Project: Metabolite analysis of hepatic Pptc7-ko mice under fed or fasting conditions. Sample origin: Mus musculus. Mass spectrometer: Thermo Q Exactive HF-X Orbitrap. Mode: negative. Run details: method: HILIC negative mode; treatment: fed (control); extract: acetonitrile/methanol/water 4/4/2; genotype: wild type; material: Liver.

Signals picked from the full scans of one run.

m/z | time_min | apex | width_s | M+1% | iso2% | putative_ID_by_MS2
314.880 | 11.64 | 1.9e7 | 8 | - | - |
374.846 | 11.64 | 9.7e6 | 8 | 16 | 10 |
354.072 | 11.65 | 4.0e7 | 4 | 9 | 2 |
96.959 | 11.65 | 8.2e6 | 8 | - | - |
196.894 | 11.65 | 7.0e6 | 10 | - | - |
316.116 | 11.66 | 8.7e7 | 5 | 11 | 2 | C8H20NO6P [M+CH3COO]-
242.080 | 11.66 | 6.9e7 | 5 | 7 | 1 | C7H17NO6P-
432.049 | 11.66 | 9.8e6 | 5 | 16 | - |
184.985 | 11.66 | 6.9e6 | 12 | - | - |
274.872 | 11.68 | 5.5e6 | 7 | - | - |
175.946 | 11.70 | 6.7e6 | 12 | - | - |
174.946 | 11.71 | 1.3e8 | 12 | 0 | 3 |
253.923 | 11.72 | 7.2e6 | 11 | 21 | 3 |
252.924 | 11.72 | 7.4e7 | 11 | - | - |
234.913 | 11.72 | 4.2e7 | 12 | - | - |
312.891 | 11.72 | 3.0e7 | 6 | - | - |
330.901 | 11.72 | 2.4e7 | 6 | 15 | 8 |
194.905 | 11.72 | 1.9e7 | 7 | - | - |
408.879 | 11.72 | 7.9e6 | 4 | 18 | 9 |
390.868 | 11.72 | 7.9e6 | 4 | 16 | 7 |
348.912 | 11.72 | 6.9e6 | 6 | 15 | 9 |
259.022 | 11.76 | 5.0e7 | 4 | 6 | 2 |
230.529 | 11.76 | 1.6e7 | 3 | 14 | - |
337.000 | 11.76 | 1.2e7 | 3 | 8 | - |
310.902 | 11.76 | 7.6e6 | 6 | - | - |
269.518 | 11.76 | 7.2e6 | 2 | 16 | - |
292.891 | 11.77 | 6.1e6 | 6 | - | - |
235.953 | 11.79 | 8.9e6 | 4 | - | - |
232.924 | 11.80 | 2.5e7 | 11 | - | - |
333.028 | 11.81 | 1.0e7 | 4 | 26 | - |
667.065 | 11.81 | 7.9e6 | 4 | 30 | 47 |
305.069 | 11.83 | 1.7e8 | 4 | 26 | - |
611.145 | 11.83 | 9.4e7 | 4 | 25 | 10 |
172.957 | 11.83 | 7.7e7 | 7 | - | - |
232.979 | 11.83 | 1.3e7 | 7 | - | - |
154.947 | 11.83 | 1.0e7 | 7 | - | - |
173.957 | 11.83 | 8.0e6 | 7 | 15 | 5 |
174.953 | 11.83 | 5.8e6 | 6 | - | - |
649.101 | 11.84 | 2.0e7 | 3 | 24 | 19 |
306.066 | 11.84 | 1.4e7 | 4 | 26 | - |
324.046 | 11.86 | 1.5e7 | 3 | 24 | - |
343.024 | 11.86 | 5.9e6 | 3 | 28 | - |
154.061 | 11.87 | 7.4e6 | 3 | - | - | C6H9N3O2 [M-H]-
162.939 | 11.88 | 5.8e6 | 4 | - | - |
159.964 | 11.94 | 6.0e6 | 10 | - | - |
142.974 | 11.97 | 6.5e6 | 12 | - | - |
254.968 | 11.98 | 3.7e7 | 9 | 6 | 14 |
352.945 | 11.99 | 6.0e7 | 7 | 9 | 21 |
450.922 | 11.99 | 3.6e7 | 6 | 11 | 28 |
548.899 | 11.99 | 1.3e7 | 6 | 15 | 39 |
156.990 | 12.00 | 7.1e8 | 12 | 5 | 8 |
156.863 | 12.03 | 9.7e6 | 8 | - | - |
532.925 | 12.03 | 5.7e6 | 7 | 13 | 29 |
157.116 | 12.03 | 5.7e6 | 3 | - | - |
336.971 | 12.05 | 2.0e7 | 8 | 8 | 15 |
434.948 | 12.05 | 1.4e7 | 7 | 12 | 23 |
418.974 | 12.06 | 8.5e6 | 9 | 12 | 15 |
238.994 | 12.09 | 1.5e7 | 12 | 7 | 7 |
140.907 | 12.14 | 8.2e6 | 9 | 4 | - |
320.997 | 12.15 | 2.0e7 | 11 | 9 | 7 |
403.000 | 12.15 | 1.3e7 | 8 | 12 | 6 |
305.023 | 12.16 | 4.2e7 | 7 | - | - |
387.026 | 12.16 | 2.2e7 | 7 | 10 | 3 |
143.990 | 12.17 | 9.1e6 | 11 | 3 | - |
141.016 | 12.18 | 7.2e8 | 12 | 4 | 1 |
469.029 | 12.18 | 6.9e6 | 6 | 14 | - |
127.000 | 12.18 | 6.6e6 | 12 | 4 | - |
124.001 | 12.19 | 7.5e6 | 11 | 5 | - |
223.020 | 12.20 | 6.7e7 | 9 | 6 | - |
124.006 | 12.38 | 6.8e6 | 2 | - | - |
140.011 | 12.88 | 2.1e7 | 4 | - | - |
235.953 | 14.27 | 1.9e7 | 536 | - | - |
242.080 | 14.27 | 1.7e7 | 6 | 8 | 1 | C7H17NO6P-
168.042 | 14.27 | 1.2e7 | 7 | 4 | - | C4H11NO4P-
174.954 | 16.01 | 9.7e6 | 529 | - | - |
391.908 | 16.12 | 9.6e6 | 433 | - | - |
372.865 | 16.12 | 5.9e6 | 389 | 19 | - |
292.891 | 16.13 | 3.1e7 | 478 | - | - |
232.924 | 16.14 | 8.7e7 | 505 | - | - |
233.924 | 16.14 | 1.3e7 | 497 | - | - |
208.934 | 16.14 | 1.1e7 | 484 | - | - |
371.868 | 16.14 | 8.8e6 | 404 | - | - |
508.812 | 16.14 | 7.6e6 | 339 | 37 | 29 |
313.931 | 16.15 | 2.2e7 | 518 | - | - |
154.947 | 16.25 | 1.4e7 | 511 | - | - |
370.869 | 16.50 | 3.3e7 | 428 | - | - |
293.891 | 16.50 | 6.2e6 | 441 | - | - |
292.946 | 16.51 | 1.4e7 | 488 | - | - |
173.957 | 16.78 | 1.4e7 | 529 | - | - |
312.898 | 16.78 | 7.0e6 | 460 | - | - |
232.979 | 17.02 | 2.6e7 | 511 | - | - |
430.835 | 17.02 | 1.1e7 | 379 | - | - |
234.921 | 17.02 | 9.2e6 | 488 | - | - |
286.912 | 17.02 | 5.4e6 | 463 | - | - |
145.097 | 17.32 | 1.5e7 | 7 | 7 | - |
172.957 | 17.77 | 1.4e8 | 529 | - | - |
155.001 | 17.78 | 1.6e8 | 546 | - | - |
310.902 | 17.78 | 4.8e7 | 475 | - | - |
311.901 | 17.96 | 9.7e6 | 463 | - | - |
156.998 | 18.09 | 6.2e6 | 544 | - | - |
156.000 | 18.14 | 8.8e6 | 542 | - | - |
94.980 | 18.39 | 2.6e7 | 525 | - | - |
154.947 | 21.08 | 9.3e6 | 39 | - | - |
232.924 | 22.12 | 2.9e8 | 24 | - | - |
172.957 | 22.12 | 5.5e7 | 56 | - | - |
292.946 | 22.12 | 5.2e7 | 24 | - | - |
233.924 | 22.12 | 4.4e7 | 24 | 11 | 2 |
234.921 | 22.12 | 3.1e7 | 24 | - | - |
434.861 | 22.12 | 1.7e7 | 49 | 27 | 18 |
310.902 | 22.13 | 1.9e8 | 21 | - | - |
292.891 | 22.13 | 1.5e8 | 24 | - | - |
370.869 | 22.13 | 5.6e7 | 18 | 26 | 18 |
311.901 | 22.13 | 4.0e7 | 21 | - | - |
293.891 | 22.13 | 3.0e7 | 24 | - | - |
312.898 | 22.13 | 2.7e7 | 21 | - | - |
294.888 | 22.13 | 2.1e7 | 21 | - | - |
430.835 | 22.13 | 1.1e7 | 14 | - | - |
293.945 | 22.13 | 7.9e6 | 24 | 11 | 8 |
352.858 | 22.13 | 6.3e6 | 19 | - | - |
494.828 | 22.13 | 5.6e6 | 24 | 32 | 23 |
572.805 | 22.13 | 5.5e6 | 19 | 44 | - |
294.942 | 22.13 | 5.4e6 | 24 | - | - |
173.957 | 22.14 | 5.5e6 | 50 | - | - |
283.264 | 22.20 | 1.7e7 | 50 | 19 | 2 |
154.947 | 22.20 | 9.6e6 | 56 | - | - |
255.233 | 22.21 | 2.7e7 | 63 | - | - |
82.953 | 22.31 | 9.9e6 | 56 | - | - |
314.928 | 22.82 | 1.1e7 | 57 | - | - |
146.965 | 22.83 | 6.5e7 | 119 | - | - |
374.894 | 22.83 | 7.2e6 | 57 | - | - |
143.991 | 22.86 | 7.8e6 | 40 | - | - |
112.985 | 22.89 | 7.0e6 | 69 | - | - |
